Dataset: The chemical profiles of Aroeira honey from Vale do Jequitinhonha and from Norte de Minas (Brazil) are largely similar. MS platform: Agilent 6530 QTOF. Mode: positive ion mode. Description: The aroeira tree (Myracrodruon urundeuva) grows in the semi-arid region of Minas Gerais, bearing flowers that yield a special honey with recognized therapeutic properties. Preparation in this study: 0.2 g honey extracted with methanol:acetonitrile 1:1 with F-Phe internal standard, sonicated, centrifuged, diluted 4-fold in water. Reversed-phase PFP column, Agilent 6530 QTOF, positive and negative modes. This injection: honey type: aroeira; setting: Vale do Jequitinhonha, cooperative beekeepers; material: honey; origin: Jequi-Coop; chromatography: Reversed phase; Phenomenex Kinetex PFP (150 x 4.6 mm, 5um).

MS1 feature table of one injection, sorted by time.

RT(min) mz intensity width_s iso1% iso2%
2.44 487.169 2.2e3 6 - -
2.45 282.075 3.6e3 7 - -
2.45 192.045 3.5e3 3 - -
2.45 102.092 2.8e3 4 - -
2.45 198.969 2.3e3 7 - -
2.45 345.057 1.6e3 5 - -
2.45 176.093 1.5e3 4 - -
2.45 349.132 1.4e3 7 - -
2.46 491.137 5.3e3 7 24 -
2.46 272.568 3.9e3 6 - -
2.46 266.123 3.6e3 9 - -
2.46 137.023 3.2e3 7 - -
2.46 182.997 2.7e3 10 - -
2.46 434.621 2.5e3 4 - -
2.46 103.039 2.0e3 10 - -
2.46 152.985 1.8e3 7 - -
2.46 379.032 1.5e3 4 - -
2.46 507.111 1.5e3 6 - -
2.46 849.258 1.2e3 5 - -
2.46 263.563 1.1e3 3 - -
2.47 364.081 4.9e3 4 - -
2.47 489.101 4.7e3 4 21 -
2.47 515.145 3.8e3 4 37 -
2.47 146.023 3.3e3 9 - -
2.47 691.214 2.3e3 3 - -
2.47 414.161 2.2e3 4 - -
2.47 344.087 2.2e3 4 - -
2.47 605.676 2.1e3 4 - -
2.47 345.100 1.9e3 4 - -
2.47 596.669 1.8e3 2 - -
2.47 157.049 1.3e3 8 - -
2.47 280.053 1.3e3 5 - -
2.47 651.150 1.1e3 5 - -
2.47 344.146 1.1e3 5 - -
2.48 107.050 5.1e3 5 - -
2.48 153.055 4.7e3 5 - -
2.48 180.087 4.6e3 9 - -
2.48 137.060 4.5e3 7 - -
2.48 311.074 3.7e3 5 - -
2.48 256.083 3.2e3 5 - -
2.48 901.281 2.9e3 5 - -
2.48 129.054 2.8e3 6 - -
2.48 307.010 2.5e3 5 - -
2.48 133.064 2.3e3 5 - -
2.48 345.105 2.1e3 5 - -
2.48 185.042 2.1e3 6 - -
2.48 630.225 2.0e3 5 - -
2.48 175.040 1.8e3 6 - -
2.48 167.071 1.5e3 5 - -
2.48 442.104 1.5e3 2 - -
2.48 101.008 1.5e3 8 - -
2.48 105.071 1.4e3 8 - -
2.48 667.248 1.4e3 6 - -
2.48 577.111 1.4e3 3 - -
2.48 171.065 1.4e3 3 - -
2.48 523.136 1.3e3 3 - -
2.48 426.126 1.2e3 2 - -
2.49 567.191 5.2e3 4 22 -
2.49 247.082 4.7e3 7 - -
2.49 757.239 4.2e3 5 51 -
2.49 119.050 3.9e3 6 - -
2.49 161.061 3.8e3 6 - -
2.49 101.024 3.8e3 4 - -
2.49 121.029 3.7e3 6 - -
2.49 155.027 3.7e3 6 - -
2.49 131.050 2.8e3 5 - -
2.49 179.071 2.7e3 5 - -
2.49 183.063 2.7e3 3 - -
2.49 613.196 2.4e3 5 - -
2.49 208.064 2.3e3 5 - -
2.49 217.051 2.2e3 5 - -
2.49 141.055 2.2e3 7 - -
2.49 361.084 2.1e3 5 - -
2.49 405.139 2.1e3 3 - -
2.49 187.062 1.7e3 6 - -
2.49 261.099 1.7e3 5 - -
2.49 238.071 1.6e3 5 - -
2.49 919.285 1.5e3 5 79 -
2.49 173.040 1.5e3 5 - -
2.49 685.192 1.3e3 5 - -
2.49 455.118 1.3e3 4 - -
2.49 387.127 1.2e3 3 - -
2.49 775.241 1.2e3 3 - -
2.49 228.085 1.1e3 3 - -
2.50 379.104 5.4e3 4 - -
2.50 125.024 4.4e3 7 - -
2.50 259.084 4.4e3 6 - -
2.50 729.244 3.6e3 4 - -
2.50 195.065 3.6e3 6 - -
2.50 274.111 3.5e3 5 - -
2.50 541.151 3.3e3 4 - -
2.50 255.094 3.2e3 4 - -
2.50 282.118 3.1e3 4 - -
2.50 121.064 2.9e3 5 - -
2.50 243.087 2.8e3 4 - -
2.50 113.024 2.6e3 7 - -
2.50 369.118 2.6e3 6 - -
2.50 351.107 2.6e3 4 - -
2.50 565.176 1.9e3 5 - -
2.50 919.295 1.6e3 4 - -
2.50 151.076 1.4e3 5 - -
2.50 631.216 1.3e3 4 - -
2.50 617.169 1.2e3 5 - -
2.50 246.098 4.1e3 5 - -
2.50 403.123 4.1e3 4 - -
2.50 291.040 3.4e3 5 - -
2.50 559.166 3.1e3 6 34 -
2.50 471.182 3.1e3 6 - -
2.50 125.060 2.2e3 5 - -
2.50 143.033 1.9e3 10 - -
2.50 333.094 1.9e3 4 - -
2.50 1063.333 1.7e3 5 - -
2.50 891.295 1.6e3 3 - -
2.50 902.283 1.6e3 4 - -
2.50 797.229 1.6e3 6 - -
2.50 721.219 1.5e3 5 - -
2.50 811.272 1.5e3 6 - -
2.50 213.077 1.4e3 4 - -
2.50 506.201 1.2e3 4 - -
2.50 335.092 1.2e3 3 - -
2.50 136.049 1.1e3 5 - -
2.50 100.049 1.1e3 4 - -
2.50 847.244 1.1e3 3 - -
2.51 144.066 3.8e3 9 - -
2.51 126.055 2.3e3 12 - -
2.51 365.056 1.8e3 3 - -
2.51 159.076 1.4e3 5 - -
2.51 883.270 1.1e3 3 - -
2.52 666.246 4.4e3 8 - -
2.52 276.108 3.1e3 5 - -
2.52 117.055 2.6e3 10 - -
2.52 296.135 2.4e3 6 - -
2.52 421.136 1.9e3 5 - -
2.52 116.042 1.2e3 8 - -
2.52 126.030 1.1e3 5 - -
2.53 687.178 4.8e3 7 39 -
2.53 264.144 3.0e3 5 - -
2.53 653.189 2.3e3 8 - -
2.53 252.142 1.1e3 4 - -
2.54 1157.360 3.0e3 5 55 -
2.54 1319.408 2.1e3 5 - -
2.54 1082.322 1.4e3 3 - -
2.54 1321.398 1.1e3 3 - -
2.55 361.078 2.4e3 4 - -
2.55 384.086 1.6e3 11 - -
2.55 280.136 1.1e3 8 - -
2.55 1010.304 2.0e3 5 - -
2.55 210.078 1.9e3 4 - -
2.55 541.142 1.9e3 2 - -
2.55 125.068 1.7e3 3 - -
2.55 1159.340 1.3e3 4 - -
2.55 1015.301 1.3e3 6 - -
2.55 279.125 1.2e3 5 - -
2.55 1334.409 1.1e3 2 82 -
2.55 1163.352 1.1e3 4 - -
2.56 686.204 3.5e3 6 45 -
2.56 300.118 2.4e3 8 - -
2.56 848.254 2.3e3 6 79 -
2.56 694.190 1.8e3 6 - -
2.56 338.155 1.6e3 5 - -
2.56 1091.329 1.6e3 6 85 -
2.56 238.118 1.6e3 5 - -
2.56 380.155 1.6e3 15 - -
2.56 124.041 1.6e3 5 - -
2.56 867.241 1.5e3 8 - -
2.56 234.135 1.4e3 7 - -
2.56 596.173 1.4e3 6 - -
2.56 1253.383 1.3e3 4 80 -
2.57 185.042 4.4e3 4 - -
2.57 374.166 4.4e3 7 - -
2.57 739.159 3.4e3 4 - -
2.57 397.042 3.2e3 4 - -
2.57 606.188 2.7e3 5 50 -
2.57 286.093 2.6e3 5 - -
2.57 522.204 2.6e3 11 - -
2.57 767.230 2.5e3 6 92 -
2.57 577.106 1.8e3 3 - -
2.57 228.087 1.7e3 3 - -
2.57 414.153 1.4e3 4 - -
2.57 214.108 1.3e3 5 - -
2.57 1172.359 1.3e3 5 101 -
2.57 558.087 1.3e3 8 - -
2.57 205.084 1.2e3 11 - -
2.57 840.263 1.2e3 4 - -
2.58 486.182 5.3e3 15 - -
2.58 622.168 3.8e3 3 41 -
2.58 306.118 2.4e3 7 - -
2.58 337.111 2.4e3 4 - -
2.58 201.009 2.3e3 4 - -
2.58 613.164 2.3e3 9 - -
2.58 853.254 2.2e3 8 37 -
2.58 1100.839 2.0e3 6 - -
2.58 871.251 1.7e3 5 - -
2.58 166.057 1.7e3 10 - -
2.58 420.161 1.6e3 3 - -
2.58 440.177 1.5e3 9 - -
2.58 288.109 1.4e3 5 - -
2.58 677.195 1.1e3 9 - -
2.59 416.166 4.8e3 4 - -
2.59 938.285 4.3e3 8 77 -
2.59 865.245 3.9e3 6 78 -
2.59 687.214 3.6e3 4 40 -
2.59 1019.311 3.5e3 6 88 -
2.59 379.121 2.8e3 3 - -
2.59 703.696 2.7e3 4 - -
2.59 129.065 2.7e3 3 - -
2.59 202.107 2.3e3 4 - -
2.59 217.069 2.2e3 3 - -
2.59 114.092 2.0e3 3 - -
2.59 946.275 2.0e3 8 82 -
2.59 169.008 2.0e3 2 - -
2.59 517.162 1.9e3 10 - -
2.59 260.111 1.9e3 4 - -
2.59 304.104 1.6e3 6 - -
2.59 929.279 1.6e3 8 100 -
2.59 1010.806 1.3e3 5 127 -
2.59 1352.421 1.3e3 4 106 -
2.59 1262.384 1.2e3 7 - -
2.59 1343.409 1.1e3 4 - -
2.59 1108.333 1.1e3 5 98 -
2.59 167.029 1.1e3 2 - -
2.59 126.947 1.1e3 3 - -
2.60 356.145 3.9e3 5 - -
2.60 1190.367 2.7e3 7 81 -
2.60 186.969 2.5e3 5 - -
2.60 1027.299 1.4e3 6 90 -
2.60 1108.319 1.1e3 4 94 -
2.60 290.159 1.1e3 3 - -
2.61 1117.830 2.5e3 6 - -
2.61 1100.337 2.0e3 7 108 -
2.61 786.222 1.7e3 5 - -
2.61 1271.389 1.7e3 6 101 -
2.61 376.161 1.6e3 5 - -
2.61 1198.354 1.4e3 5 83 -
2.61 1181.362 1.4e3 6 105 -
2.61 1013.317 4.4e3 8 49 -
2.61 1101.854 2.6e3 6 - -
2.61 1175.369 1.7e3 8 - -
2.61 214.082 1.3e3 3 - -
2.61 1273.909 1.1e3 4 - -
2.62 705.187 3.3e3 12 - -
2.62 184.066 3.0e3 4 - -
2.62 778.234 1.8e3 6 - -
2.62 270.097 1.3e3 5 - -
2.62 1355.434 1.1e3 2 - -
2.63 1280.401 4.8e3 5 109 -
2.63 1288.388 2.6e3 4 103 -
2.63 1532.985 1.1e3 4 - -
2.64 110.071 4.3e3 10 - -
2.64 1021.829 3.0e3 5 - -
2.64 285.053 1.9e3 2 - -
2.64 1532.477 1.4e3 3 73 -
2.64 649.174 1.3e3 4 - -
2.64 1035.309 1.2e3 4 106 -
2.65 482.184 3.8e3 4 - -
2.65 526.148 1.7e3 8 - -
2.65 1361.423 1.6e3 5 124 -
2.65 156.076 1.5e3 9 - -
2.65 1102.356 1.4e3 6 - -
2.65 487.185 1.1e3 4 - -
2.65 778.737 1.1e3 4 - -
2.66 703.194 4.8e3 9 - -
2.66 1117.329 3.3e3 6 59 -
2.66 1063.265 2.9e3 4 47 -
2.66 548.153 2.3e3 7 - -
2.66 849.272 2.2e3 5 - -
2.66 1047.292 1.7e3 6 - -
2.66 297.126 1.4e3 5 - -
2.66 280.093 2.8e3 4 - -
2.66 439.053 2.4e3 5 - -
2.66 287.125 2.3e3 4 - -
2.66 324.132 1.8e3 4 - -
2.66 1083.268 1.5e3 3 - -
2.66 304.105 1.1e3 3 - -
2.67 508.163 5.2e3 4 - -
2.67 605.678 3.1e3 5 85 -
2.67 614.681 2.5e3 6 69 -
2.67 218.103 2.2e3 3 - -
2.67 324.127 2.1e3 7 - -
2.67 901.211 1.8e3 8 - -
2.67 205.058 1.8e3 3 - -
2.67 414.151 1.8e3 3 - -
2.67 407.106 1.7e3 4 - -
2.67 124.076 1.7e3 3 - -
2.67 351.072 1.6e3 9 - -
2.67 444.626 1.4e3 7 - -
2.67 533.646 1.3e3 6 - -
2.67 622.669 1.1e3 5 - -
2.68 305.083 5.0e3 4 - -
2.68 248.114 3.6e3 6 - -
2.68 409.130 3.5e3 3 - -
2.68 739.160 3.2e3 8 - -
2.68 288.110 2.6e3 3 - -
2.68 398.158 2.0e3 3 - -
2.68 321.052 1.9e3 4 - -
2.68 513.126 1.8e3 4 - -
2.68 761.227 1.8e3 2 - -
2.68 282.076 1.7e3 12 - -
2.68 236.104 1.5e3 2 - -
2.68 370.586 1.5e3 4 - -
2.68 246.136 1.5e3 4 - -
2.68 282.106 1.5e3 7 - -
2.68 390.137 1.4e3 4 - -
2.68 288.144 1.3e3 5 - -
2.68 462.169 1.2e3 3 - -
2.68 450.164 1.1e3 4 - -
2.69 349.072 5.1e3 23 - -
2.69 350.115 4.8e3 6 37 -
2.69 378.176 4.0e3 4 - -
2.69 346.111 3.6e3 3 - -
2.69 394.171 3.3e3 3 - -
2.69 533.152 3.2e3 7 - -
2.69 416.166 3.1e3 3 - -
2.69 396.186 2.8e3 5 - -
2.69 174.112 2.7e3 3 - -
2.69 305.135 2.6e3 5 - -
2.69 286.129 2.5e3 3 - -
2.69 379.177 2.3e3 9 - -
2.69 188.092 2.3e3 6 - -
2.69 370.161 2.1e3 3 - -
2.69 364.094 1.9e3 14 - -
2.69 204.088 1.7e3 8 - -
2.69 298.104 1.7e3 5 - -
2.69 306.151 1.6e3 3 - -
2.69 376.160 1.5e3 2 - -
2.69 577.105 1.4e3 10 - -
2.69 243.020 1.4e3 4 - -
2.69 121.052 1.4e3 9 - -
2.69 127.072 1.3e3 5 - -
2.69 229.031 1.2e3 6 - -
2.69 336.162 1.2e3 6 - -
2.69 396.036 1.1e3 14 - -
2.70 144.102 4.1e3 3 - -
2.70 579.099 3.5e3 15 - -
2.70 264.144 3.2e3 5 - -
2.70 156.102 2.5e3 2 - -
2.70 200.123 2.2e3 3 - -
2.70 259.086 2.2e3 2 - -
2.70 369.030 1.9e3 9 - -
2.70 280.053 1.8e3 4 - -
2.70 428.122 1.6e3 3 - -
2.70 211.019 1.3e3 9 - -
2.71 664.203 3.7e3 2 - -
2.71 397.042 3.6e3 10 - -
2.71 502.154 2.9e3 3 - -
2.71 136.039 2.5e3 2 - -
2.71 355.107 2.2e3 4 - -
2.71 125.045 2.0e3 6 - -
2.71 200.092 1.8e3 8 - -
2.71 243.016 1.7e3 12 - -
2.71 318.151 1.6e3 7 - -
2.71 112.994 1.2e3 7 - -
2.71 106.065 5.1e3 3 - -
2.71 264.075 4.0e3 9 40 -
2.71 183.046 3.1e3 10 - -
2.71 261.164 2.3e3 3 - -
2.71 379.033 2.0e3 12 - -
2.71 129.055 1.9e3 12 - -
2.71 117.054 1.8e3 9 - -
2.71 272.117 1.5e3 6 - -
2.71 263.122 1.4e3 8 - -
2.71 581.100 1.4e3 14 - -
2.71 441.093 1.4e3 8 - -
2.71 202.108 1.2e3 26 - -
2.72 433.020 3.5e3 18 - -
2.72 167.022 3.3e3 21 - -
2.72 122.097 2.7e3 3 - -
2.72 245.053 2.4e3 12 - -
2.72 708.223 1.9e3 4 - -
2.72 265.076 1.4e3 7 - -
2.72 921.214 1.3e3 7 - -
2.72 740.162 1.1e3 6 - -
2.73 263.061 4.9e3 12 - -
2.73 198.969 4.8e3 20 - -
2.73 307.011 4.0e3 20 - -
2.73 295.011 3.2e3 20 - -
2.73 337.022 3.1e3 7 - -
2.73 370.084 2.8e3 7 - -
2.73 381.138 2.5e3 4 - -
2.73 101.008 2.4e3 17 - -
2.73 321.049 2.3e3 13 - -
2.73 271.041 1.7e3 8 - -
2.73 533.653 1.4e3 7 77 -
2.73 265.050 1.4e3 6 - -
2.73 633.152 1.1e3 8 - -
2.74 182.996 4.4e3 22 - -
2.74 112.076 2.7e3 16 - -
2.74 759.162 2.3e3 9 38 62
2.74 174.043 1.9e3 11 - -
2.74 307.100 1.7e3 12 - -
2.74 149.058 1.6e3 8 - -
2.74 161.060 1.6e3 13 - -
2.74 101.023 1.4e3 19 - -
2.74 148.096 1.4e3 7 - -
2.75 289.001 2.8e3 16 - -
2.75 241.071 2.2e3 7 - -
2.75 548.147 1.3e3 12 - -
2.75 361.155 1.2e3 5 - -
2.76 146.023 3.7e3 15 - -
2.76 261.030 3.3e3 12 - -
